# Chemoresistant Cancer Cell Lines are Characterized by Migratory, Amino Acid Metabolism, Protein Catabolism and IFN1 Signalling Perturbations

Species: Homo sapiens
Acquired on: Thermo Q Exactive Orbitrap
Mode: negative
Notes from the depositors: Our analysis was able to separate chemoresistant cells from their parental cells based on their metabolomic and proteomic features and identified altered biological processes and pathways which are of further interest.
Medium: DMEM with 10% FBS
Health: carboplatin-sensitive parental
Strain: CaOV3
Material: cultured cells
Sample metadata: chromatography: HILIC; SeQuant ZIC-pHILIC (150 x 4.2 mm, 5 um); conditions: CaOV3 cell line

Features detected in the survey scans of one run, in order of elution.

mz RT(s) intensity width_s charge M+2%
306.1038 532 1.1e6 15 - -
307.0529 532 9.0e5 7 - -
307.1592 532 6.7e5 15 - -
342.0959 532 5.5e5 15 - -
645.2509 533 1.7e6 24 1 -
263.0981 533 8.6e5 18 - -
288.1087 536 1.2e6 17 - -
144.0299 536 2.4e6 15 1 -
203.0671 536 1.1e6 17 - -
277.0171 537 2.0e6 15 - -
171.0408 537 1.1e6 18 - -
242.0124 539 1.1e6 17 - -
448.9993 540 5.6e5 15 - -
296.0997 541 1.0e6 13 - -
234.7610 541 5.5e5 19 - -
232.7634 542 8.8e5 17 - -
194.0455 543 1.3e6 15 - -
390.0431 543 1.2e6 15 - -
88.0402 543 6.2e5 34 - -
226.8404 545 3.0e6 15 - -
146.9080 545 1.7e6 17 - -
144.0663 546 4.0e6 24 1 -
228.8384 546 2.6e6 15 - -
388.0455 546 2.3e6 17 - -
415.0566 546 8.7e5 17 - -
406.7030 546 8.2e5 17 - -
408.7014 546 6.4e5 15 - -
336.1509 546 5.6e5 18 - -
206.0817 546 2.9e6 18 - -
317.7711 546 2.3e6 15 - -
235.0719 546 1.6e6 15 - -
186.0918 546 1.5e6 18 - -
348.1056 546 1.2e6 17 - -
137.9078 546 1.2e6 15 - -
319.7694 546 1.1e6 15 - -
246.8044 546 9.2e5 15 - -
230.8361 546 7.9e5 14 - -
244.8061 546 7.9e5 15 - -
147.0660 546 7.5e5 43 - -
144.0813 546 7.0e5 18 - -
204.8377 546 6.9e5 123 - -
335.7374 546 6.2e5 15 - -
315.7729 547 1.7e6 15 - -
389.1196 547 1.2e6 19 - -
144.1026 547 8.7e5 22 - -
148.9063 547 7.0e5 14 - -
235.8404 549 6.4e5 14 - -
174.0558 550 7.1e5 11 - -
202.0719 550 6.0e5 13 - -
620.2741 552 1.7e6 16 1 -
517.2027 552 7.5e5 12 - -
133.0503 553 5.9e5 41 - -
619.2709 555 5.0e6 17 - -
483.2183 556 1.3e6 15 - -
493.1484 556 9.3e5 13 1 -
501.1046 556 6.3e5 9 - -
130.0142 556 6.0e5 13 - -
148.0071 557 1.6e6 14 - -
487.3049 557 7.8e5 16 - -
169.0615 557 6.9e5 14 - -
190.0176 558 2.2e6 15 - -
202.9822 558 7.7e5 9 - -
191.9836 559 3.0e6 15 - -
193.9817 559 1.5e6 13 - -
200.9840 560 1.4e6 11 - -
216.0873 561 2.1e6 23 - -
467.1198 561 7.5e5 15 1 -
287.0319 561 6.7e5 10 - -
381.0723 562 7.3e5 27 - -
205.8667 562 6.1e5 13 - -
292.1739 562 5.6e5 6 - -
142.0506 564 2.9e6 24 - -
152.1076 564 8.1e5 24 - -
100.9853 564 6.8e5 37 - -
172.0974 565 4.5e6 34 - -
844.5203 565 6.7e5 14 - -
618.3527 566 2.5e6 16 1 -
314.1214 566 1.0e6 22 - -
166.0541 566 3.9e6 188 - -
248.1499 566 2.3e6 31 - -
185.1053 568 1.1e6 19 2 -
159.0296 568 8.0e5 19 - -
178.0176 569 5.7e5 14 - -
586.2894 570 2.8e6 24 1 -
354.0613 570 1.4e6 22 1 49
647.2063 570 6.6e5 18 - -
310.7326 572 4.7e6 24 - -
410.0865 572 4.0e6 10 - -
316.7257 572 3.0e6 24 - -
292.1052 572 6.7e5 14 - -
265.0745 572 5.6e5 21 - -
355.1350 573 3.7e6 28 1 -
103.0398 573 2.2e6 38 - -
474.1967 573 1.3e6 14 1 -
277.0731 573 7.2e5 20 - -
279.0676 573 5.9e5 13 - -
176.0713 574 7.4e5 57 - -
346.1669 575 6.1e5 14 - -
425.1194 575 2.9e6 11 1 -
392.0355 575 1.6e6 20 - -
